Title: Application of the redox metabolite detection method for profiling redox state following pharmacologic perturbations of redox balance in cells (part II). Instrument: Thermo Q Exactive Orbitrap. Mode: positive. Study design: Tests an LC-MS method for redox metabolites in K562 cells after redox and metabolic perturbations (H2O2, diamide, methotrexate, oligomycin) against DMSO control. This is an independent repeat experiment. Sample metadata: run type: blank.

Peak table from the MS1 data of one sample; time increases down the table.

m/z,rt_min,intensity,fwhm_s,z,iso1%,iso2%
232.118,0.19,3.6e4,9,-,-,-
177.054,0.24,3.8e4,15,-,-,-
369.863,0.24,3.5e4,10,-,-,-
210.123,0.24,3.4e4,12,-,-,-
468.388,0.26,4.0e4,31,-,-,-
287.221,0.26,3.5e4,13,-,-,-
89.107,0.31,4.3e4,39,-,-,-
130.086,0.31,4.0e4,12,-,-,-
138.066,0.31,3.9e4,19,-,-,-
166.966,0.31,2.8e4,7,-,-,-
489.360,0.34,4.4e4,16,-,-,-
209.139,0.39,4.3e4,18,-,-,-
220.133,0.39,4.3e4,31,-,-,-
415.042,0.39,4.3e4,7,-,-,-
234.005,0.39,3.2e4,13,-,-,-
157.122,0.41,3.8e4,9,-,-,-
232.169,0.44,3.2e4,15,-,-,-
74.108,0.46,3.4e4,10,-,-,-
112.076,0.46,3.3e4,15,-,-,-
136.112,0.49,3.9e4,13,-,-,-
168.946,0.49,3.7e4,22,-,-,-
126.055,0.49,3.5e4,15,-,-,-
186.149,0.51,4.2e4,25,-,-,-
156.113,0.51,3.8e4,13,-,-,-
128.070,0.51,3.2e4,16,-,-,-
191.128,0.54,4.0e4,22,-,-,-
217.107,0.54,3.9e4,22,-,-,-
73.076,0.54,3.9e4,19,-,-,-
577.412,0.54,3.7e4,12,-,-,-
206.066,0.54,3.6e4,22,-,-,-
232.118,0.54,3.1e4,16,-,-,-
146.173,0.56,3.3e4,6,-,-,-
193.158,0.56,3.3e4,12,-,-,-
213.093,0.56,3.2e4,19,-,-,-
149.060,0.59,3.8e4,18,-,-,-
196.126,0.59,3.6e4,27,-,-,-
180.113,0.61,3.7e4,41,-,-,-
634.450,0.61,3.2e4,7,-,-,-
322.294,0.61,2.9e4,6,-,-,-
182.190,0.66,3.4e4,12,-,-,-
220.119,0.66,3.1e4,10,-,-,-
684.574,0.71,4.4e4,34,-,-,-
116.053,0.71,4.3e4,9,-,-,-
126.091,0.71,3.8e4,27,-,-,-
214.180,0.71,3.7e4,21,-,-,-
151.086,0.74,4.2e4,28,-,-,-
101.071,0.74,3.8e4,9,-,-,-
214.253,0.74,3.8e4,29,-,-,-
237.169,0.74,3.7e4,16,-,-,-
758.220,0.74,3.7e4,16,-,-,-
150.026,0.74,3.5e4,15,-,-,-
156.077,0.76,4.4e4,16,-,-,-
352.320,0.76,4.3e4,13,-,-,-
223.063,0.76,4.2e4,21,-,-,-
161.107,0.76,4.1e4,24,-,-,-
138.066,0.76,3.7e4,9,-,-,-
112.076,0.76,3.0e4,12,-,-,-
399.393,0.81,4.2e4,16,-,-,-
198.123,0.81,4.0e4,25,-,-,-
136.076,0.81,3.9e4,26,-,-,-
458.347,0.81,3.9e4,9,-,-,-
128.070,0.81,3.1e4,9,-,-,-
168.138,0.84,4.3e4,27,-,-,-
200.164,0.86,3.8e4,15,-,-,-
135.080,0.86,3.7e4,25,-,-,-
234.005,0.86,3.5e4,19,-,-,-
550.216,0.86,3.4e4,10,-,-,-
336.104,0.86,2.9e4,12,-,-,-
577.412,0.89,3.8e4,13,-,-,-
74.085,0.91,3.7e4,7,-,-,-
181.108,0.91,3.6e4,9,-,-,-
201.159,0.91,3.3e4,16,-,-,-
168.977,0.93,4.3e4,7,-,-,-
116.070,0.93,4.0e4,23,-,-,-
136.112,0.93,3.7e4,24,-,-,-
424.362,0.93,3.3e4,10,-,-,-
590.425,0.96,4.2e4,26,-,-,-
178.097,0.96,4.2e4,11,-,-,-
372.954,0.96,4.1e4,7,-,-,-
556.217,0.96,4.0e4,16,-,-,-
166.966,0.96,3.8e4,13,-,-,-
183.101,0.98,4.3e4,15,-,-,-
166.994,0.98,3.6e4,9,-,-,-
196.001,0.98,3.6e4,10,-,-,-
223.118,1.01,4.2e4,12,-,-,-
157.097,1.01,3.6e4,8,-,-,-
290.160,1.05,4.4e4,10,-,-,-
441.270,1.05,4.0e4,13,-,-,-
142.097,1.05,3.4e4,9,-,-,-
262.165,1.12,4.3e4,25,-,-,-
101.060,1.12,4.2e4,17,-,-,-
166.134,1.12,3.4e4,9,-,-,-
211.010,1.12,3.4e4,9,-,-,-
139.112,1.19,4.2e4,13,-,-,-
98.096,1.19,3.7e4,20,-,-,-
214.252,1.19,2.8e4,9,-,-,-
308.206,1.19,2.7e4,13,-,-,-
198.112,1.26,4.3e4,13,-,-,-
371.028,1.26,4.3e4,15,-,-,-
89.107,1.30,3.2e4,13,-,-,-
220.133,1.34,4.2e4,47,-,-,-
180.113,1.34,4.1e4,9,-,-,-
204.087,1.34,4.0e4,30,-,-,-
446.347,1.34,3.9e4,9,-,-,-
115.094,1.34,3.7e4,13,-,-,-
226.039,1.37,4.2e4,17,-,-,-
212.164,1.37,4.0e4,26,-,-,-
126.091,1.37,3.9e4,22,-,-,-
224.881,1.37,3.8e4,9,-,-,-
737.544,1.41,3.9e4,11,-,-,-
170.129,1.41,3.2e4,11,-,-,-
502.373,1.44,4.3e4,24,-,-,-
230.175,1.48,3.8e4,22,-,-,-
217.107,1.48,3.7e4,13,-,-,-
168.113,1.48,3.6e4,13,-,-,-
170.117,1.48,3.4e4,11,-,-,-
280.162,1.48,3.4e4,9,-,-,-
143.081,1.48,3.3e4,9,-,-,-
531.146,1.48,3.0e4,9,-,-,-
172.097,1.52,4.2e4,11,-,-,-
197.033,1.52,3.9e4,26,-,-,-
177.091,1.52,3.0e4,13,-,-,-
236.222,1.55,4.0e4,9,-,-,-
306.299,1.55,3.7e4,17,-,-,-
153.091,1.59,3.8e4,15,-,-,-
663.451,1.59,3.5e4,15,-,-,-
213.159,1.59,3.5e4,13,-,-,-
162.907,1.63,4.0e4,11,-,-,-
200.164,1.63,3.9e4,9,-,-,-
458.347,1.63,3.4e4,9,-,-,-
125.096,1.66,4.3e4,28,-,-,-
89.107,1.66,3.9e4,9,-,-,-
473.376,1.66,3.8e4,15,-,-,-
238.180,1.66,3.7e4,22,-,-,-
160.133,1.66,3.5e4,15,-,-,-
237.169,1.66,3.4e4,9,-,-,-
400.305,1.70,3.6e4,9,-,-,-
150.128,1.70,3.3e4,11,-,-,-
196.126,1.70,3.0e4,9,-,-,-
168.138,1.73,3.6e4,17,-,-,-
206.066,1.73,3.2e4,9,-,-,-
217.107,1.77,3.8e4,11,-,-,-
177.054,1.77,3.7e4,9,-,-,-
177.091,1.77,3.3e4,9,-,-,-
357.282,1.81,4.1e4,13,-,-,-
306.299,1.81,4.0e4,26,-,-,-
502.373,1.81,3.7e4,11,-,-,-
322.294,1.81,3.7e4,15,-,-,-
183.162,1.81,3.7e4,9,-,-,-
161.107,1.81,3.4e4,9,-,-,-
274.910,1.81,3.3e4,11,-,-,-
204.087,1.84,4.3e4,15,-,-,-
370.957,1.84,4.3e4,11,-,-,-
170.117,1.84,4.2e4,13,-,-,-
170.997,1.84,4.2e4,37,-,-,-
132.065,1.84,4.2e4,13,-,-,-
550.240,1.84,3.8e4,9,-,-,-
113.060,1.84,3.7e4,9,-,-,-
174.992,1.84,3.0e4,13,-,-,-
158.986,1.88,4.3e4,61,-,-,-
97.991,1.88,4.1e4,22,-,-,-
142.086,1.88,3.6e4,11,-,-,-
177.148,1.92,4.3e4,11,-,-,-
195.138,1.92,4.2e4,13,-,-,-
460.418,1.92,4.1e4,11,-,-,-
137.082,1.92,3.9e4,9,-,-,-
168.977,1.92,3.5e4,11,-,-,-
621.438,1.92,3.4e4,11,-,-,-
103.955,1.92,3.3e4,9,-,-,-
108.055,1.95,4.2e4,41,-,-,-
403.304,1.95,4.2e4,11,-,-,-
472.362,1.95,4.0e4,15,-,-,-
186.168,1.95,3.9e4,15,-,-,-
236.221,1.95,3.9e4,20,-,-,-
185.153,1.95,3.4e4,9,-,-,-
441.270,1.95,2.7e4,17,-,-,-
304.175,1.99,3.9e4,24,-,-,-
146.154,1.99,3.8e4,15,-,-,-
196.995,1.99,3.2e4,13,-,-,-
160.133,2.03,4.2e4,17,-,-,-
270.908,2.03,4.1e4,20,-,-,-
161.107,2.03,4.0e4,9,-,-,-
181.122,2.03,3.6e4,13,-,-,-
297.242,2.03,3.4e4,11,-,-,-
424.362,2.06,4.1e4,22,-,-,-
352.320,2.06,3.8e4,20,-,-,-
91.054,2.06,3.7e4,11,-,-,-
322.294,2.06,3.0e4,9,-,-,-
360.310,2.10,4.4e4,13,-,-,-
250.188,2.10,4.0e4,9,-,-,-
186.149,2.10,3.9e4,9,-,-,-
370.957,2.10,3.9e4,11,-,-,-
143.106,2.10,3.9e4,11,-,-,-
210.181,2.10,3.9e4,13,-,-,-
533.386,2.10,3.8e4,15,-,-,-
139.086,2.10,2.9e4,9,-,-,-
478.388,2.13,4.0e4,20,-,-,-
193.158,2.13,3.6e4,9,-,-,-
139.106,2.17,4.2e4,9,-,-,-
502.373,2.17,4.0e4,20,-,-,-
